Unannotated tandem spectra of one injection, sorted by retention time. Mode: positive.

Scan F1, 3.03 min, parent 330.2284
285.0693[100]
252.0908[28]
286.0738[21]
163.0312[18]
313.0634[11]
253.0930[10]
287.0672[10]
165.0500[5]
116.1068[5]
314.0709[4]

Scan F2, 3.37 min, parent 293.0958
165.0481[100]
164.0411[57]
163.0338[12]
293.0969[10]
166.0519[10]
219.0952[6]
167.0462[6]
133.0518[6]
132.0454[4]
132.0684[4]

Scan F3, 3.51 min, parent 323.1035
277.0970[100]
278.1002[31]
249.1055[20]
221.1066[8]
250.1046[8]
162.0537[6]
181.0864[6]
260.0830[5]
133.0782[5]
163.0336[5]

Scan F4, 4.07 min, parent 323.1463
165.0476[100]
106.0648[51]
134.0599[26]
162.0558[23]
164.0409[15]
163.0318[13]
308.0854[9]
177.0455[8]
133.0741[8]
205.0418[6]

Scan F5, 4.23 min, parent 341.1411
177.0486[100]
133.0759[63]
150.1155[13]
178.0501[12]
165.0484[11]
177.1023[9]
137.0607[7]
178.1082[7]
163.0343[6]
191.1825[6]

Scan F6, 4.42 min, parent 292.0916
163.0331[100]
292.0890[84]
130.0636[17]
136.0199[12]
164.0385[10]
260.1165[10]
274.2164[8]
259.1120[6]
275.2184[6]
133.0730[5]

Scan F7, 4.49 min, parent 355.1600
191.1183[100]
163.0330[78]
164.1306[61]
192.1251[57]
174.0899[38]
292.0910[24]
165.0485[20]
233.1073[16]
163.1219[15]
189.0474[13]

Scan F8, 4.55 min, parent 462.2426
298.2010[100]
166.1599[31]
84.0806[30]
123.1155[25]
299.2056[23]
191.0639[20]
167.1613[9]
124.1181[5]
248.1188[5]
298.1568[5]

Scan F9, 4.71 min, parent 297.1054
165.0484[100]
105.0688[31]
166.0496[11]
167.0480[4]
133.0655[3]
163.0389[2]

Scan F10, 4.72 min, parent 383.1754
165.0478[100]
201.1300[26]
173.0965[18]
166.0502[13]
163.0306[10]
331.2172[9]
137.0591[7]
197.0799[7]
149.0585[6]
123.0425[5]

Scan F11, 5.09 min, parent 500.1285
164.0406[100]
292.0910[19]
165.0431[14]
174.0539[14]
130.0656[9]
237.1106[8]
137.0570[7]
166.0351[5]
454.1269[5]
155.0703[4]

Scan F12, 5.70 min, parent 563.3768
563.3778[100]
372.2132[16]
351.1843[6]
151.0735[4]
281.0912[4]

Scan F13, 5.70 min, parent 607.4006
607.4019[100]
437.1941[34]
136.0494[6]
123.0399[5]
491.2275[5]

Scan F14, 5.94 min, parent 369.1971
369.1973[100]
313.1367[46]
163.0305[25]
164.0401[12]
191.1437[11]
109.0997[6]
257.0764[6]
123.0394[6]
165.0510[6]
80.9465[6]

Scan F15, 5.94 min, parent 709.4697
709.4698[100]
437.1902[12]
438.1927[4]
307.3481[4]
365.1892[3]
325.1063[3]

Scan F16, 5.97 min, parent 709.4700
709.4732[100]
437.1960[9]
123.0433[7]
80.9448[4]

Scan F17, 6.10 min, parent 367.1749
165.0484[100]
173.0955[22]
201.1284[22]
166.0509[11]
145.0629[10]
367.1758[7]
144.0567[7]
365.1893[7]
167.0468[6]
365.2733[5]

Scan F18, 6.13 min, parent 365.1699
165.0483[100]
201.1284[29]
173.0961[19]
166.0510[10]
145.0645[8]
158.0722[7]
167.0430[3]
363.2539[3]
149.0242[3]
107.0733[2]

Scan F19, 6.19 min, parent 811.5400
811.5402[100]
175.0361[4]
211.0902[3]

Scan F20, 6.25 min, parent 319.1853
165.0479[100]
164.0403[95]
319.1837[48]
166.0486[10]
163.0335[5]
167.0402[4]

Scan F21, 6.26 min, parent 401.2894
401.2882[100]
264.2690[24]
165.0484[6]
121.1030[2]
137.0951[2]
181.0888[2]
282.2816[2]
265.2704[2]

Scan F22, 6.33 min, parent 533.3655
533.3664[100]
165.0481[3]
89.0595[2]
179.1064[2]

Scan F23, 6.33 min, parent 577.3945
577.3914[100]
133.0847[6]
177.0899[3]
141.0870[3]
137.0919[3]

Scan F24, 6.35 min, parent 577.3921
577.3931[100]
575.3473[4]
279.1142[3]
139.0730[3]
99.0448[3]
319.2407[3]

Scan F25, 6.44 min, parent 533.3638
533.3667[100]
357.1489[4]
137.0541[4]
189.0532[4]
531.2610[4]

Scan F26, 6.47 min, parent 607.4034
133.0836[100]
605.3195[60]
213.1128[48]
159.1389[47]
89.0601[44]
318.2424[42]
605.3775[42]
137.0600[41]
186.1240[41]

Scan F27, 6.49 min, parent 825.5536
825.5560[100]
357.1473[6]
407.1831[5]
271.1180[4]

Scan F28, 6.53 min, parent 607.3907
607.3827[100]
117.0958[8]
123.0417[7]
315.1836[6]
281.1002[6]
279.1437[5]
604.8919[5]
103.0770[5]
324.1562[5]

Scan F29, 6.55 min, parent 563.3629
563.3579[100]
103.0739[6]
560.3437[6]
133.0832[5]
89.0598[5]
210.0817[4]
317.1935[4]

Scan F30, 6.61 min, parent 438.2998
266.2855[100]
284.2956[32]
267.2877[15]
275.1604[8]
420.2860[7]
438.3017[6]
155.0097[5]
285.3020[5]
365.2675[5]
123.0399[4]

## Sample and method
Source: Ceratotherium simum simum
MS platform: maXis
Study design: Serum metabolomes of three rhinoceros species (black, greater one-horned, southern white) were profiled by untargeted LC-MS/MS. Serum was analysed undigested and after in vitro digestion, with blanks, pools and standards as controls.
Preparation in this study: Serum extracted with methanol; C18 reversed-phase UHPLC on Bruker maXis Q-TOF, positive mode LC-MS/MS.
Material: serum
Treatment: digested
Extract: methanol
Project: SD Zoo - Rhino serum - 2020
